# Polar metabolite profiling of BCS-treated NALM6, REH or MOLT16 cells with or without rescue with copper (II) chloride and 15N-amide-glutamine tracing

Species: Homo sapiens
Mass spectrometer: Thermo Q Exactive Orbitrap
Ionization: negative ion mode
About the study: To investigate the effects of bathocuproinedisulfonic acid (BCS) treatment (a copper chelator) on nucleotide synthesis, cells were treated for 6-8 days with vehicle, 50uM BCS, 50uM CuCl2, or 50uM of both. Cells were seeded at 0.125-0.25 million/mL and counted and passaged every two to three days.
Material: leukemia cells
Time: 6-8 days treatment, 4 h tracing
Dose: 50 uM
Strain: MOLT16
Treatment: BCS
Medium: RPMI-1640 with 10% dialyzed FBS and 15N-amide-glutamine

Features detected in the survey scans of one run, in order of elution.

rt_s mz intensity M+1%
414 122.038 2.2e5 -
414 133.054 2.1e5 -
414 166.056 1.8e5 -
414 139.053 1.6e5 -
416 122.027 3.8e5 -
416 120.058 3.6e5 -
416 171.069 3.5e5 -
416 82.041 3.3e5 -
416 124.053 3.1e5 -
416 97.041 3.1e5 -
416 427.055 2.8e5 -
416 107.038 2.8e5 -
416 170.021 2.7e5 -
416 118.043 2.4e5 -
416 157.053 2.3e5 -
416 153.994 2.2e5 -
416 280.058 2.0e5 -
416 163.064 2.0e5 -
416 157.088 2.0e5 -
416 236.999 1.8e5 -
416 87.045 1.6e5 -
416 781.951 1.6e5 -
417 394.765 2.3e5 -
417 154.949 1.8e5 -
419 99.009 1.8e6 -
419 383.048 5.8e5 -
419 187.023 5.8e5 -
419 395.176 4.5e5 -
419 458.904 2.5e5 -
419 321.985 2.1e5 -
419 256.047 2.0e5 -
419 228.994 1.6e5 -
420 226.998 5.1e5 -
420 217.021 2.0e6 12
420 108.005 2.3e5 -
420 113.001 1.8e5 -
420 124.990 1.6e5 -
420 254.016 1.6e5 -
422 537.011 1.6e6 19
422 246.024 1.3e6 14
422 586.994 1.2e6 -
422 316.041 1.1e6 -
422 382.966 1.1e6 -
422 365.994 9.6e5 -
422 394.753 6.9e5 -
422 553.006 5.7e5 30
422 148.053 5.2e5 -
422 230.991 4.9e5 -
422 780.949 4.8e5 -
422 319.003 4.6e5 -
422 625.950 4.4e5 -
422 289.038 4.3e5 -
422 174.985 4.3e5 -
422 84.333 4.0e5 -
422 153.993 4.0e5 -
422 277.990 3.9e5 -
422 145.054 3.9e5 -
422 107.038 3.3e5 -
422 121.054 3.1e5 -
422 335.044 2.8e5 -
422 261.011 2.6e5 -
422 378.971 2.6e5 -
422 135.988 2.5e5 -
422 131.038 2.4e5 -
422 426.071 2.4e5 -
422 141.019 2.4e5 -
422 278.013 2.3e5 -
422 794.938 2.3e5 -
422 307.048 2.3e5 -
422 307.004 2.2e5 -
422 390.050 2.2e5 -
422 460.901 2.1e5 -
422 82.030 2.0e5 -
422 258.978 2.0e5 -
422 262.989 2.0e5 -
422 96.009 1.9e5 -
422 373.023 1.8e5 -
422 159.016 1.8e5 -
422 286.920 1.8e5 -
422 417.951 1.8e5 -
422 585.981 1.8e5 -
422 318.065 1.7e5 -
422 147.069 1.6e5 -
422 295.886 1.6e5 -
422 96.960 1.6e5 -
422 175.064 1.6e5 -
422 814.921 1.5e5 -
426 116.073 1.5e6 -
426 349.015 6.0e5 -
426 136.053 3.8e5 -
426 92.026 2.1e5 -
426 159.069 1.9e5 -
426 242.983 1.8e5 -
428 75.009 1.2e6 -
428 112.990 8.1e5 -
428 384.976 4.3e5 14
428 115.078 2.0e5 -
428 199.172 1.8e5 -
429 114.058 1.4e6 -
429 122.087 9.5e5 -
429 201.027 6.8e5 -
429 337.042 5.7e5 -
429 226.998 3.5e5 -
429 254.016 3.4e5 -
429 395.169 3.1e5 -
429 394.923 1.8e5 -
429 100.004 1.6e5 -
430 355.053 1.3e6 14
430 553.006 2.9e5 -
431 121.031 5.4e5 -
432 177.042 1.2e6 6
432 154.949 1.8e5 -
432 129.094 1.6e5 -
433 163.026 2.1e6 6
433 537.011 9.9e5 -
433 120.072 7.9e5 -
433 112.990 7.8e5 -
433 213.089 6.6e5 -
433 728.993 6.0e5 -
433 134.051 5.7e5 -
433 136.042 4.1e5 -
433 258.063 3.5e5 -
433 335.044 3.5e5 -
433 246.024 3.1e5 -
433 637.075 2.6e5 15
433 386.974 2.3e5 -
433 669.047 1.8e5 -
435 555.021 1.9e6 21
435 465.101 5.0e5 -
435 447.091 1.7e5 -
435 247.028 1.8e6 -
435 323.063 1.6e6 12
435 382.966 1.3e6 12
435 87.009 1.3e6 -
435 207.052 1.2e6 -
435 366.997 1.1e6 -
435 275.022 9.3e5 -
435 256.047 8.3e5 16
435 141.021 8.3e5 -
435 362.043 6.8e5 -
435 390.050 6.7e5 -
435 378.989 5.9e5 7
435 291.054 4.5e5 -
435 271.058 3.6e5 -
435 189.005 3.5e5 -
435 254.016 3.3e5 -
435 523.133 3.1e5 -
435 246.031 3.0e5 -
435 152.085 2.8e5 -
435 229.960 2.7e5 -
435 269.079 2.7e5 -
435 362.055 2.6e5 -
435 285.073 2.5e5 -
435 336.066 2.5e5 -
435 389.054 2.3e5 -
435 284.042 2.3e5 -
435 171.079 2.2e5 -
435 364.806 2.2e5 -
435 347.044 2.1e5 -
435 185.988 1.8e5 -
435 286.057 1.7e5 -
435 463.086 1.6e5 -
435 382.064 1.6e5 -
435 425.989 1.6e5 -
438 363.039 2.3e6 14
438 121.001 2.0e6 -
438 335.063 1.6e6 -
438 247.027 1.5e6 -
438 158.016 1.5e6 -
438 165.998 1.4e6 -
438 367.990 1.1e6 10
438 231.052 9.4e5 -
438 203.038 9.3e5 -
438 247.047 7.6e5 -
438 390.050 7.4e5 -
438 275.042 6.9e5 -
438 116.037 6.7e5 -
438 288.976 6.4e5 -
438 362.043 6.0e5 -
438 203.021 5.8e5 -
438 439.047 5.7e5 24
438 199.026 5.2e5 -
438 134.051 4.7e5 -
438 333.047 4.4e5 -
438 274.026 4.1e5 -
438 291.009 4.1e5 -
438 235.047 3.8e5 -
438 373.023 3.7e5 -
438 291.037 3.7e5 -
438 319.049 3.2e5 -
438 246.024 3.1e5 -
438 292.012 3.1e5 -
438 245.031 3.0e5 -
438 193.037 3.0e5 -
438 311.053 2.9e5 -
438 393.050 2.8e5 -
438 407.064 2.7e5 -
438 158.024 2.6e5 -
438 106.997 2.5e5 -
438 274.038 2.4e5 -
438 377.054 2.3e5 -
438 381.031 2.3e5 -
438 263.042 2.2e5 -
438 333.028 2.2e5 -
438 436.046 2.2e5 -
438 122.009 1.9e5 -
438 171.141 1.8e5 -
438 164.061 1.7e5 -
439 452.042 4.0e5 27
439 413.085 4.0e5 21
439 513.047 2.6e5 34
439 142.016 2.2e6 -
439 124.000 1.9e6 5
439 161.011 1.6e6 -
439 123.058 1.4e6 -
439 146.048 1.3e6 -
439 151.053 1.1e6 -
439 140.001 9.3e5 -
439 141.021 9.1e5 -
439 157.027 8.3e5 -
439 217.036 7.4e5 -
439 155.048 6.6e5 -
439 183.079 6.3e5 -
439 113.037 6.0e5 -
439 124.006 5.9e5 -
439 493.066 5.2e5 14
439 133.016 4.3e5 -
439 187.026 4.1e5 -
439 169.063 3.9e5 -
439 201.983 3.6e5 -
439 283.094 2.7e5 -
439 72.993 2.7e5 -
439 381.971 2.6e5 -
439 163.053 2.4e5 -
439 204.052 2.3e5 -
439 192.035 2.3e5 -
439 189.042 2.2e5 -
439 322.998 2.1e5 -
439 203.058 2.0e5 -
439 199.074 2.0e5 -
439 149.037 1.9e5 -
439 169.016 1.9e5 -
439 132.032 1.8e5 -
439 395.174 1.7e5 -
439 202.074 1.7e5 -
440 275.022 1.3e6 9
440 353.037 2.6e5 -
440 447.060 1.8e5 -
441 230.011 2.2e6 16
441 431.095 2.1e6 16
441 304.068 2.0e6 12
441 385.090 1.5e6 16
441 273.074 1.5e6 12
441 154.016 1.3e6 -
441 241.021 1.0e6 14
441 71.014 9.7e5 -
441 255.063 8.1e5 -
441 342.095 7.7e5 15
441 313.105 7.7e5 12
441 150.003 7.3e5 -
441 83.014 6.7e5 -
441 127.005 6.6e5 -
441 201.089 6.2e5 -
441 174.042 6.0e5 -
441 197.032 4.8e5 -
441 301.069 4.6e5 -
441 518.965 4.5e5 26
441 126.021 4.4e5 -
441 171.043 4.4e5 -
441 303.084 4.3e5 18
441 302.053 4.1e5 -
441 133.042 4.0e5 -
441 292.068 3.9e5 -
441 287.042 3.9e5 -
441 202.037 3.2e5 -
441 307.068 3.1e5 12
441 140.037 2.9e5 -
441 250.066 2.8e5 28
441 115.042 2.8e5 -
441 192.053 2.7e5 -
441 181.063 2.6e5 -
441 73.030 2.6e5 -
441 229.084 2.5e5 -
441 289.057 2.5e5 -
441 124.042 2.4e5 -
441 143.037 2.3e5 -
441 215.068 2.1e5 -
441 359.111 2.1e5 -
441 188.022 2.0e5 -
441 118.053 1.9e5 -
441 179.048 1.9e5 -
441 425.086 1.8e5 -
441 246.063 1.7e5 -
441 227.068 1.7e5 -
441 257.031 1.6e5 -
441 239.032 1.6e5 -
441 473.087 1.5e5 -
442 504.082 1.9e5 -
442 317.052 1.7e5 -
442 187.099 2.8e5 -
442 242.068 1.6e5 -
444 361.023 1.3e6 10
444 315.017 7.5e5 -
444 593.960 4.2e5 41
444 360.027 3.9e5 -
444 110.038 2.3e5 -
444 406.993 2.0e5 -
444 334.991 2.0e5 -
444 360.039 1.7e5 -
444 485.080 1.7e5 -
444 314.021 1.5e5 -
445 294.994 4.1e5 -
445 465.071 1.9e5 -
445 85.030 1.5e6 -
445 126.907 6.4e5 -
445 91.030 6.0e5 -
445 405.029 3.5e5 17
445 131.000 2.5e5 -
447 99.009 2.3e6 -
447 122.993 2.1e6 -
447 83.025 2.1e6 -
447 272.003 1.8e6 -
447 135.058 1.8e6 -
447 132.058 1.8e6 -
447 269.040 1.6e6 17
447 155.002 1.4e6 -
447 107.038 1.3e6 -
447 409.044 1.3e6 -
447 260.993 1.3e6 9
447 121.054 1.2e6 -
447 394.944 1.1e6 -
447 131.038 1.1e6 -
447 148.053 1.1e6 -
447 245.972 1.0e6 -
447 136.053 1.0e6 -
447 277.944 9.2e5 -
447 232.975 9.1e5 -
447 88.988 9.1e5 -
447 82.041 8.8e5 -
447 122.038 8.4e5 -
447 201.053 7.7e5 -
447 120.058 7.5e5 -
447 164.990 7.4e5 -
447 150.069 7.1e5 -
447 134.038 7.1e5 -
447 193.009 7.1e5 -
447 121.042 7.0e5 -
447 408.060 6.9e5 -
447 245.016 6.8e5 -
447 213.993 6.6e5 -
447 118.043 6.6e5 -
447 233.982 6.5e5 -
447 98.025 6.2e5 -
447 171.069 5.3e5 -
447 241.021 5.2e5 -
447 416.948 5.2e5 -
447 227.006 5.1e5 -
447 217.017 4.7e5 -
447 245.079 4.6e5 -
447 124.996 4.4e5 -
447 157.053 4.4e5 -
447 124.053 4.2e5 -
447 166.056 4.2e5 -
447 337.014 4.2e5 -
447 95.025 3.8e5 -
447 114.021 3.7e5 -
447 261.073 3.6e5 -
447 427.055 3.5e5 -
447 125.037 3.3e5 -
447 141.069 3.3e5 -
447 280.058 3.3e5 -
447 135.988 3.2e5 -
447 99.020 3.2e5 -
447 199.992 2.9e5 -
447 161.037 2.8e5 -
447 408.048 2.8e5 -
447 296.476 2.6e5 -
447 244.047 2.5e5 -
447 207.025 2.4e5 -
447 230.982 2.2e5 -
447 105.047 2.2e5 -
447 362.042 2.2e5 -
447 303.045 2.1e5 -
447 112.042 2.1e5 -
447 185.058 2.1e5 -
447 96.009 1.9e5 -
447 154.949 1.9e5 -
447 177.032 1.9e5 -
447 270.102 1.7e5 -
447 457.092 1.6e5 -
447 372.959 1.6e5 -
448 273.977 1.8e6 14
448 275.980 1.7e6 -
448 303.975 1.5e6 -
448 394.939 1.1e6 -
448 380.987 9.2e5 12
448 261.982 6.9e5 -
448 228.997 5.1e5 15
448 245.982 3.8e5 -
448 394.931 3.1e5 -
